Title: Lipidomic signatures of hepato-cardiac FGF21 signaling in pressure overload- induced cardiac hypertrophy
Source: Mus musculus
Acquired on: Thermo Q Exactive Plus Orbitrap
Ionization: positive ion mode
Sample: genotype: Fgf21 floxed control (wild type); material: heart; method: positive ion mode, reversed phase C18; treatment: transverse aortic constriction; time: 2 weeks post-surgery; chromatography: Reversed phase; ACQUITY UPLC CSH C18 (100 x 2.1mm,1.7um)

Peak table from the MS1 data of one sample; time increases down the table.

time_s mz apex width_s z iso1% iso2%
809 874.6998 1.6e6 7 1 47 -
809 732.5904 9.3e5 8 1 46 -
809 1363.9238 7.4e5 8 - - -
809 848.6840 5.2e5 8 1 53 -
809 339.2886 3.1e5 12 - - -
809 604.6026 3.0e5 13 1 50 -
809 812.6140 2.3e5 38 - - -
809 630.6180 2.2e5 11 1 43 -
809 696.6502 1.2e5 46 - - -
809 570.5970 7.5e4 27 - - -
811 783.6108 1.2e6 7 - - -
811 839.6986 6.3e5 7 1 61 -
811 838.6285 5.8e5 11 1 57 -
811 778.5731 3.4e5 7 - - -
811 818.6055 3.3e5 12 - - -
811 842.6478 3.0e5 11 - - -
811 771.6373 2.0e5 7 - - -
811 900.7160 1.5e5 18 - - -
811 1206.7916 9.3e4 9 - - -
811 239.1274 6.9e4 59 - - -
813 848.6151 8.7e5 9 - - -
813 1319.8983 4.8e5 7 - - -
813 846.6209 2.4e5 13 1 54 -
813 892.6532 1.3e5 33 - - -
813 512.5035 1.1e5 53 - - -
815 788.6184 1.1e6 28 - - -
815 892.6778 6.9e5 11 1 58 -
815 762.6372 1.5e5 15 - - -
815 872.6369 1.2e5 21 - - -
816 758.6067 1.6e6 6 1 43 -
816 810.6828 9.9e5 8 - - -
816 643.5272 8.8e5 5 - - -
816 866.6630 7.7e5 9 1 52 -
816 337.2729 4.1e5 11 - - -
816 597.6125 9.2e4 53 - - -
818 746.6089 8.8e5 6 - - -
818 800.6173 8.7e5 6 - - -
818 806.6487 8.2e5 10 - - -
818 638.6085 2.4e5 34 1 41 -
818 744.5913 1.7e5 10 - - -
818 756.6355 1.6e5 28 1 52 -
818 348.3255 1.1e5 135 - - -
818 352.2325 8.2e4 63 - - -
818 714.5883 7.7e4 44 - - -
818 414.3210 7.5e4 17 - - -
820 868.6789 1.5e6 10 1 55 14
820 850.6320 7.9e5 6 1 56 -
820 460.2687 1.2e5 74 - - -
820 742.6200 9.0e4 64 - - -
820 732.6264 8.2e4 13 - - -
823 824.6167 1.3e6 11 1 50 19
823 811.6677 2.5e5 7 - - -
823 864.6439 1.4e5 19 - - -
824 904.6789 5.1e5 7 1 55 -
824 628.5510 1.9e5 11 - - -
824 695.4996 1.1e5 40 - - -
824 347.3132 7.5e4 63 - - -
826 184.0731 1.5e6 7 - - -
826 833.7095 8.8e5 6 1 60 -
826 859.7374 7.2e5 5 - - -
826 721.5072 4.9e5 21 1 45 -
826 902.6990 3.7e5 8 1 55 -
826 839.6396 2.6e5 9 - - -
826 551.6318 1.7e5 66 - - -
826 195.1378 9.6e4 175 - - -
826 666.4649 7.1e4 11 - - -
828 830.6625 9.8e5 11 1 49 -
828 804.6480 5.9e5 9 1 48 -
828 858.6369 5.0e5 6 - - -
828 654.5670 3.7e5 9 - - -
828 876.6845 2.8e5 7 1 51 -
828 582.5932 1.4e5 67 - - -
828 860.6382 1.1e5 14 - - -
828 775.6423 1.1e5 7 - - -
828 824.1666 9.4e4 6 - - -
828 170.0963 8.1e4 73 - - -
828 895.6984 7.6e4 6 - - -
828 420.3187 6.9e4 6 - - -
829 680.7031 1.2e6 9 1 44 9
829 832.6210 9.8e5 4 1 46 -
829 593.5982 9.4e5 9 1 39 -
829 808.6211 8.1e5 6 1 48 -
829 638.6560 6.8e5 42 1 39 -
829 694.7188 6.2e5 9 1 47 -
829 862.6315 4.3e5 4 - - -
829 651.6510 2.5e5 9 - - -
829 767.5841 1.3e5 40 - - -
830 666.6401 6.6e5 8 1 42 -
830 694.4959 2.1e5 32 - - -
830 707.4915 1.8e5 37 1 46 -
830 778.5539 1.4e5 47 1 53 -
830 394.2795 7.4e4 20 - - -
830 881.6230 7.1e4 7 - - -
832 708.5119 1.1e6 37 1 44 12
832 908.6439 1.2e5 11 - - -
832 684.2031 7.7e4 24 - - -
833 640.6245 1.0e6 7 1 44 -
833 723.5308 7.1e5 37 1 23 -
833 681.4837 2.3e5 59 1 25 -
833 737.5466 2.2e5 53 - - -
